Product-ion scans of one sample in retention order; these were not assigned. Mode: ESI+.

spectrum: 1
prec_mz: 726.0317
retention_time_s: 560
peaks:
  117.0904: 100
  157.1025: 73
  175.1341: 84
  186.1265: 90
  215.1431: 23
  233.1780: 61
  234.1777: 24
  273.1964: 24
  291.2227: 23
  313.2033: 37
  331.2154: 35
  389.2586: 73
  447.2990: 70
  448.2950: 30
  505.3417: 98
  561.3677: 25
  563.3845: 75
  603.4207: 28
  621.4302: 54
  677.9587: 26
  679.4728: 31
  680.4688: 24
  722.4821: 48
  722.8210: 56
  723.4832: 31
  723.7917: 27
  724.1268: 36

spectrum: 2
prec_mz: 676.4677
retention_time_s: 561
peaks:
  99.0817: 1
  101.0600: 4
  157.1231: 2
  206.1404: 1
  215.1667: 1
  371.2422: 1
  655.9432: 1
  673.4522: 4
  673.7835: 5
  674.1167: 4
  674.4474: 2
  674.7642: 1
  676.4674: 100

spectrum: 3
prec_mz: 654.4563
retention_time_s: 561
peaks:
  117.0919: 1
  157.1204: 2
  215.1642: 1
  371.2458: 1
  633.4172: 1
  633.9381: 1
  650.8884: 1
  651.4251: 1
  654.4537: 100

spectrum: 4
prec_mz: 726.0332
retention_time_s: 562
peaks:
  117.0895: 100
  157.1212: 56
  175.1320: 73
  186.1241: 93
  233.1751: 46
  389.2569: 71
  447.3017: 84
  448.3085: 44
  505.3394: 54
  603.4142: 30
  621.4315: 70
  622.4321: 30
  669.4476: 30
  677.4563: 41
  722.4880: 87
  722.8358: 71
  723.1623: 32
  723.4582: 43
  723.7859: 42
  723.9800: 35
  724.1195: 55
  724.4592: 52

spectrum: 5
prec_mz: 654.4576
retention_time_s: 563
peaks:
  157.1240: 1
  215.1721: 1
  371.2482: 1
  633.4348: 1
  633.9360: 1
  654.4564: 100

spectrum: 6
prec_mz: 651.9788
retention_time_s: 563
peaks:
  99.0825: 5
  115.0748: 4
  157.1235: 19
  411.2805: 5
  487.3314: 5
  633.4386: 10
  633.9415: 5
  648.4560: 98
  648.9596: 100
  649.4602: 41
  649.9651: 13
  650.4611: 6

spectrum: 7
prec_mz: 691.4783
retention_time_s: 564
peaks:
  101.0593: 4
  654.4576: 4
  654.9537: 3
  670.4194: 2
  688.4503: 2
  688.7871: 2
  689.1306: 1
  689.5325: 20
  691.4744: 100

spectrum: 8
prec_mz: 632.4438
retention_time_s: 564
peaks:
  157.1244: 1
  611.4172: 1
  629.4224: 1
  629.7563: 1
  630.0933: 1
  632.4428: 100

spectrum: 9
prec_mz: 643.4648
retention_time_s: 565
peaks:
  81.0327: 10
  99.0813: 31
  115.0744: 18
  117.0887: 7
  133.0845: 7
  157.1238: 100
  158.1206: 6
  177.1219: 13
  215.1661: 15
  233.1772: 9
  255.1666: 7
  295.1949: 18
  313.2029: 11
  353.2327: 17
  371.2473: 25
  411.2804: 13
  429.2859: 21
  430.2897: 9
  469.3227: 7
  543.3596: 10
  587.5612: 11
  640.4299: 28
  640.7394: 6
  640.9290: 11
  641.0763: 8
  641.4278: 13

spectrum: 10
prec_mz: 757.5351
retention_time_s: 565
peaks:
  117.0915: 1
  157.1231: 1
  175.1347: 1
  186.1264: 1
  233.1767: 1
  757.5349: 100

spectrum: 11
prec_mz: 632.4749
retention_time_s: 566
peaks:
  157.1310: 1
  611.4496: 1
  611.9493: 1
  632.4749: 100

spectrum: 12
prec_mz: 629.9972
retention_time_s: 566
peaks:
  99.0851: 19
  115.0808: 20
  117.0968: 10
  157.1308: 100
  158.1370: 13
  175.1417: 10
  177.1282: 12
  215.1779: 20
  353.2552: 14
  371.2643: 21
  429.3118: 18
  487.3593: 9
  611.4487: 64
  611.9521: 38
  612.4597: 11
  621.4662: 8
  626.4713: 20
  626.9786: 22
  627.4756: 9

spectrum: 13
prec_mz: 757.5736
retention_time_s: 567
peaks:
  117.0971: 2
  175.1429: 1
  186.1334: 1
  233.1882: 1
  757.5734: 100

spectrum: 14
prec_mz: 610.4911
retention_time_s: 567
peaks:
  59.0541: 12
  87.0501: 4
  97.0692: 8
  99.0859: 35
  115.0813: 37
  116.0849: 4
  117.0974: 100
  157.1317: 57
  175.1440: 46
  233.1879: 16
  234.1934: 4
  283.2805: 4
  291.2370: 6

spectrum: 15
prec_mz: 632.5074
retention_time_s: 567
peaks:
  157.1396: 1
  611.4818: 1
  611.9819: 1
  632.5074: 100

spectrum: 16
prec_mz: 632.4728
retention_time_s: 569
peaks:
  157.1309: 1
  611.4467: 1
  611.9498: 1
  632.4728: 100

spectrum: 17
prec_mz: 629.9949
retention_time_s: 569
peaks:
  99.0859: 23
  115.0805: 15
  117.0967: 10
  157.1304: 100
  158.1340: 10
  177.1271: 12
  206.1509: 11
  215.1768: 18
  233.1889: 8
  295.2081: 10
  353.2527: 14
  371.2656: 20
  429.3091: 15
  487.3577: 10
  611.4467: 98
  611.9506: 52
  612.4514: 18
  621.4634: 8

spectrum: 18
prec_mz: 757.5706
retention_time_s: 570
peaks:
  117.0972: 1
  157.1120: 1
  175.1429: 1
  186.1340: 1
  233.1896: 1
  313.2173: 1
  389.2759: 1
  447.3250: 1
  632.4704: 1
  679.5070: 1
  757.5712: 100

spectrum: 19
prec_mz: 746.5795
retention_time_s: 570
peaks:
  59.0541: 9
  115.0807: 8
  117.0973: 100
  157.1133: 15
  175.1422: 62
  186.1330: 21
  233.1880: 34
  291.2355: 14
  313.2177: 22
  331.2302: 17
  371.2612: 11
  389.2764: 33
  429.3092: 14
  447.3239: 37
  448.3265: 11
  487.3532: 9
  505.3687: 32
  506.3727: 10
  545.4051: 9
  563.4194: 23
  603.4537: 8
  621.4594: 22
  632.4752: 23
  679.5054: 26
  680.5117: 8
  737.5523: 13
  738.5560: 10
  743.5566: 8

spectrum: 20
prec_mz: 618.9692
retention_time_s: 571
peaks:
  81.0309: 11
  99.0799: 34
  115.0745: 14
  117.0904: 14
  157.1219: 100
  158.1254: 9
  215.1636: 18
  295.1914: 16
  331.9596: 9
  351.9619: 7
  353.2328: 18
  371.2440: 25
  393.9740: 19
  411.2769: 11
  413.9792: 14
  415.9767: 15
  429.2871: 26
  430.2946: 7
  455.9942: 15
  469.3190: 10
  475.9993: 21
  477.9951: 33
  487.3277: 17
  527.3641: 10
  540.0124: 95
  545.3729: 9
  558.0243: 38
  585.4052: 8

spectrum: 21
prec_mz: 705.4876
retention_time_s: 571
peaks:
  87.0457: 1
  99.0815: 1
  115.0735: 1
  157.1228: 2
  371.2452: 1
  632.4360: 2
  633.4452: 1
  684.4597: 1
  684.9561: 1
  702.1221: 1
  702.4572: 1
  705.4864: 100

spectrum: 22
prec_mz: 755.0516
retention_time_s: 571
peaks:
  117.0912: 96
  157.1037: 37
  157.1219: 30
  175.1335: 100
  186.1254: 60
  215.1448: 34
  233.1747: 34
  273.1860: 19
  291.2174: 18
  331.2128: 31
  389.2540: 48
  390.2536: 19
  447.2951: 50
  448.3008: 24
  487.3245: 21
  505.3419: 80
  563.3819: 47
  621.4236: 47
  622.4332: 21
  632.4465: 22
  679.4730: 29
  737.5179: 42
  752.1333: 48
  752.4583: 44
  752.7960: 40
  753.4765: 17

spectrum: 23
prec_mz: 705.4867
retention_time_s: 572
peaks:
  99.0797: 1
  101.0589: 3
  157.1230: 2
  175.1315: 1
  177.1178: 1
  273.2068: 1
  632.4531: 1
  632.9291: 1
  677.4648: 1
  684.4712: 1
  702.1578: 1
  702.4739: 1
  702.8093: 1
  703.4733: 1
  705.4862: 100

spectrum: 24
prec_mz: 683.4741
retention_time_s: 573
peaks:
  115.0757: 1
  157.1211: 3
  429.2926: 1
  527.3636: 1
  662.4498: 1
  680.4412: 1
  681.4521: 1
  683.4725: 100

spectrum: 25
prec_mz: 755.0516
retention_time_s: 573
peaks:
  115.0750: 36
  117.0892: 82
  157.1020: 55
  157.1239: 30
  175.1330: 98
  186.1231: 45
  215.1475: 39
  233.1746: 53
  255.1556: 32
  313.2006: 76
  331.2110: 43
  389.2587: 100
  447.3003: 92
  505.3441: 66
  563.3856: 84
  621.4271: 28
  622.4235: 25
  679.4732: 48
  680.4747: 30
  737.5110: 30
  738.5148: 24
  751.5262: 38
  752.0234: 27
  752.1392: 73
  752.4751: 59
  752.7941: 47
  752.9880: 31
  753.1416: 50

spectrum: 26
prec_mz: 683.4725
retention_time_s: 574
peaks:
  117.0896: 1
  157.1225: 2
  662.4453: 1
  663.4454: 1
  683.4714: 100

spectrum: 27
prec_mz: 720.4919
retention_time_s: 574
peaks:
  101.0582: 5
  115.0752: 2
  683.4723: 3
  683.9792: 2
  709.4737: 1
  717.1509: 2
  717.4832: 4
  717.8165: 3
  718.1512: 4
  718.4922: 2
  720.4916: 100

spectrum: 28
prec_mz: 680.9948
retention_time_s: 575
peaks:
  99.0830: 3
  157.1223: 9
  215.1651: 2
  371.2398: 2
  429.2888: 2
  662.4506: 3
  662.9540: 3
  677.4734: 80
  677.9742: 100
  678.1240: 21
  678.4720: 50
  678.7888: 13
  678.9748: 16
  679.1285: 11
  679.4594: 6

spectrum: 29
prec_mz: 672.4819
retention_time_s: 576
peaks:
  81.0307: 8
  99.0800: 26
  101.0951: 5
  115.0751: 16
  117.0901: 8
  157.1215: 100
  158.1247: 11
  177.1170: 6
  189.1460: 5
  215.1652: 19
  233.1771: 5
  255.1604: 9
  295.1880: 14
  353.2340: 11
  371.2395: 18
  411.2720: 11
  429.2866: 21
  469.3153: 7
  485.3173: 9
  487.3244: 16
  545.3770: 7
  651.4350: 5
  661.4456: 5
  669.4445: 14
  669.9511: 11
  670.4542: 5
  670.9446: 8

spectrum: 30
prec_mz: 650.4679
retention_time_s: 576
peaks:
  81.0303: 8
  99.0793: 23
  115.0737: 19
  117.0905: 9
  157.1217: 100
  158.1271: 11
  175.1333: 7
  177.1165: 7
  215.1674: 19
  233.1756: 10
  255.1610: 9
  273.2045: 9
  295.1853: 12
  313.2001: 7
  353.2281: 15
  371.2413: 15
  372.2474: 7
  411.2827: 7
  427.2753: 5
  429.2856: 31
  430.2849: 5
  469.3176: 8
  487.3292: 16
  527.3638: 7
  545.3680: 8
  585.4037: 6
  643.4622: 5
  648.7618: 49

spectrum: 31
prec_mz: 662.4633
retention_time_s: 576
peaks:
  157.1220: 4
  640.4363: 3
  662.4618: 100

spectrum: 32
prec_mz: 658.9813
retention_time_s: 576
peaks:
  97.0646: 9
  99.0811: 16
  115.0742: 13
  117.0905: 20
  157.1214: 93
  177.1206: 20
  215.1639: 18
  295.1895: 9
  353.2300: 13
  371.2418: 17
  411.2736: 11
  429.2906: 14
  430.2847: 9
  527.3583: 11
  640.4350: 22
  640.9352: 29
  655.4548: 75
  655.9568: 100
  656.4622: 35
  656.9590: 13

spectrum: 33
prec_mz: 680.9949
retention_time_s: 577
peaks:
  99.0789: 10
  115.0749: 14
  117.0912: 6
  157.1231: 39
  177.1164: 6
  206.1423: 7
  215.1659: 7
  429.2873: 6
  662.4604: 10
  662.9595: 6
  663.4454: 7
  677.4722: 93
  677.9734: 100
  678.1227: 37
  678.4679: 84
  678.7926: 25
  678.9766: 14
  679.1320: 10
  679.4799: 12

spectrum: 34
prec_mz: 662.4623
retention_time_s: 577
peaks:
  157.1215: 3
  640.4355: 2
  662.4622: 100

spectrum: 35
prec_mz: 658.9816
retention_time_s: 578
peaks:
  99.0806: 14
  115.0738: 16
  117.0908: 15
  157.1216: 100
  158.1264: 10
  177.1191: 16
  206.1408: 9
  215.1627: 20
  295.1916: 10
  353.2370: 11
  371.2425: 20
  389.2541: 8
  429.2885: 20
  487.3318: 12
  545.3734: 9
  640.4333: 47
  640.9376: 28
  641.4391: 13
  655.4605: 37
  655.9585: 54
  656.4619: 18

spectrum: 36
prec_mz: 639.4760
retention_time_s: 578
peaks:
  59.0534: 7
  87.0453: 7
  97.0641: 11
  99.0794: 32
  115.0746: 44
  117.0901: 100
  118.0954: 13
  157.1216: 61
  158.1272: 12
  175.1334: 60
  176.1355: 6
  215.1656: 5
  233.1745: 14

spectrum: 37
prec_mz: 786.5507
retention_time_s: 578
peaks:
  117.0895: 2
  175.1338: 1
  186.1251: 1
  233.1751: 1
  661.4573: 1
  661.9628: 1
  786.5498: 100

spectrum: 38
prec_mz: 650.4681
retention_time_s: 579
peaks:
  81.0310: 7
  99.0800: 27
  115.0742: 16
  117.0902: 10
  157.1217: 100
  158.1241: 11
  175.1331: 5
  177.1191: 5
  215.1647: 20
  233.1758: 6
  255.1582: 6
  273.2096: 4
  295.1897: 11
  313.2003: 6
  353.2339: 16
  371.2443: 26
  372.2477: 5
  411.2763: 10
  429.2874: 25
  430.2906: 6
  469.3198: 9
  470.3260: 4
  487.3283: 12
  527.3618: 9
  545.3717: 9
  585.4041: 6
  603.4133: 6
  643.4442: 4

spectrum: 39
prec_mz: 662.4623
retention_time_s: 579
peaks:
  157.1224: 3
  640.4352: 2
  662.4622: 100

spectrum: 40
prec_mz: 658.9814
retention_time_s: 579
peaks:
  99.0811: 19
  115.0749: 14
  117.0898: 10
  157.1220: 100
  158.1244: 10
  175.1324: 8
  177.1186: 10
  206.1409: 8
  215.1651: 24
  273.2090: 14
  295.1914: 8
  353.2312: 10
  371.2437: 17
  429.2887: 17
  487.3305: 11
  640.4341: 67
  640.9338: 39
  641.4380: 9
  655.4584: 13
  655.9583: 17

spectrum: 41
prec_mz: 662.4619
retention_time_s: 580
peaks:
  157.1217: 2
  640.4334: 2
  640.9376: 2
  662.4622: 100

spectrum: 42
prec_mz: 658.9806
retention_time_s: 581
peaks:
  81.0295: 7
  99.0793: 20
  115.0749: 13
  117.0898: 7
  157.1218: 100
  158.1244: 11
  177.1187: 10
  206.1384: 10
  215.1658: 24
  273.2063: 7
  295.1892: 7
  353.2332: 13
  371.2434: 20
  411.2755: 7
  429.2869: 19
  487.3294: 11
  640.4381: 57
  640.9358: 37
  641.4403: 13
  655.9629: 10

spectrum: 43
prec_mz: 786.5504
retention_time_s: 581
peaks:
  117.0899: 1
  157.1031: 1
  175.1329: 2
  186.1236: 1
  215.1441: 1
  233.1759: 1
  505.3429: 1
  563.3819: 1
  661.4609: 1
  661.9600: 1
  786.5504: 100

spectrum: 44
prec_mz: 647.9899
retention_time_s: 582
peaks:
  81.0308: 7
  99.0806: 24
  101.0956: 4
  115.0746: 18
  117.0904: 8
  157.1222: 100
  158.1251: 9
  175.1324: 5
  177.1196: 6
  215.1647: 20
  233.1755: 6
  255.1584: 4
  273.2060: 4
  295.1898: 13
  313.2029: 6
  353.2316: 15
  371.2428: 21
  372.2461: 3
  411.2777: 9
  429.2859: 30
  430.2882: 5
  469.3191: 9
  487.3318: 14
  527.3599: 7
  545.3717: 7
  585.4053: 6
  603.4122: 4
  643.4482: 6

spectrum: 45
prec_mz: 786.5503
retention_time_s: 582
peaks:
  117.0902: 1
  175.1323: 1
  186.1242: 1
  233.1765: 1
  389.2533: 1
  447.2965: 1
  505.3385: 1
  786.5502: 100

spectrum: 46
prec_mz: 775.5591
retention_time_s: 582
peaks:
  115.0748: 28
  117.0907: 100
  157.1036: 19
  157.1207: 12
  175.1322: 54
  186.1253: 26
  215.1460: 11
  233.1774: 43
  291.2187: 18
  313.1997: 27
  331.2126: 12
  371.2456: 16
  389.2551: 36
  429.2875: 11
  447.2989: 46
  487.3305: 10
  505.3406: 42
  506.3474: 11
  545.3718: 14
  563.3845: 34
  621.4289: 30
  661.4617: 23
  661.9634: 18
  679.4692: 25
  737.5173: 26
  738.5203: 13
  772.0361: 11
  772.5253: 9

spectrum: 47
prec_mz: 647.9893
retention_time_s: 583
peaks:
  81.0314: 5
  99.0801: 24
  115.0746: 14
  117.0899: 9
  157.1221: 100
  158.1250: 8
  175.1341: 6
  177.1198: 5
  215.1657: 17
  233.1763: 8
  273.2077: 5
  295.1901: 12
  313.2022: 5
  353.2326: 18
  371.2449: 25
  372.2518: 4
  411.2755: 9
  429.2870: 22
  430.2901: 5
  469.3217: 8
  487.3306: 14
  488.3321: 4
  527.3630: 9
  543.3604: 4
  545.3722: 7
  585.4033: 7
  603.4130: 7
  643.4496: 5

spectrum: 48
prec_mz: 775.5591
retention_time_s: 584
peaks:
  99.0809: 13
  115.0747: 19
  117.0899: 100
  118.0931: 13
  157.1047: 17
  157.1198: 17
  175.1329: 86
  186.1234: 25
  233.1756: 44
  255.1560: 12
  313.2001: 19
  331.2080: 23
  371.2419: 14
  389.2543: 56
  447.2957: 46
  448.3005: 16
  487.3295: 13
  503.3191: 13
  505.3414: 50
  506.3405: 13
  563.3812: 38
  564.3891: 15
  621.4277: 34
  622.4253: 16
  679.4648: 35
  737.5160: 20
  738.5157: 14
  772.5295: 11

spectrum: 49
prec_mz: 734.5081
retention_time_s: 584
peaks:
  101.0597: 1
  115.0776: 1
  117.0906: 2
  157.1208: 2
  215.1666: 1
  411.2801: 1
  487.3264: 1
  491.3322: 1
  579.3802: 1
  661.4645: 1
  661.9576: 1
  662.4607: 1
  706.4905: 1
  731.4913: 7
  731.8306: 6
  732.1564: 3
  732.4980: 2
  732.7930: 1
  734.5070: 100

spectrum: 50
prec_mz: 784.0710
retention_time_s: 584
peaks:
  99.0791: 22
  117.0894: 100
  157.1037: 30
  157.1218: 36
  175.1332: 67
  186.1262: 51
  215.1445: 27
  233.1760: 50
  244.1649: 17
  313.2013: 30
  331.2104: 25
  389.2513: 24
  390.2536: 17
  447.2980: 59
  448.2997: 27
  505.3405: 38
  506.3414: 17
  563.3873: 41
  621.4258: 45
  661.4620: 32
  679.4664: 26
  680.4710: 20
  737.5147: 21
  780.1946: 28
  780.5325: 67
  780.8644: 82
  781.2013: 31
  781.5264: 35

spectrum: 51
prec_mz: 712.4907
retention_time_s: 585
peaks:
  99.0802: 1
  117.0904: 1
  157.1216: 1
  175.1327: 1
  177.1206: 1
  215.1615: 1
  677.4008: 1
  691.4776: 1
  691.9725: 1
  708.9999: 1
  709.4479: 1
  712.4930: 100

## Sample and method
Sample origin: Mus musculus
Mass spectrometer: impact
This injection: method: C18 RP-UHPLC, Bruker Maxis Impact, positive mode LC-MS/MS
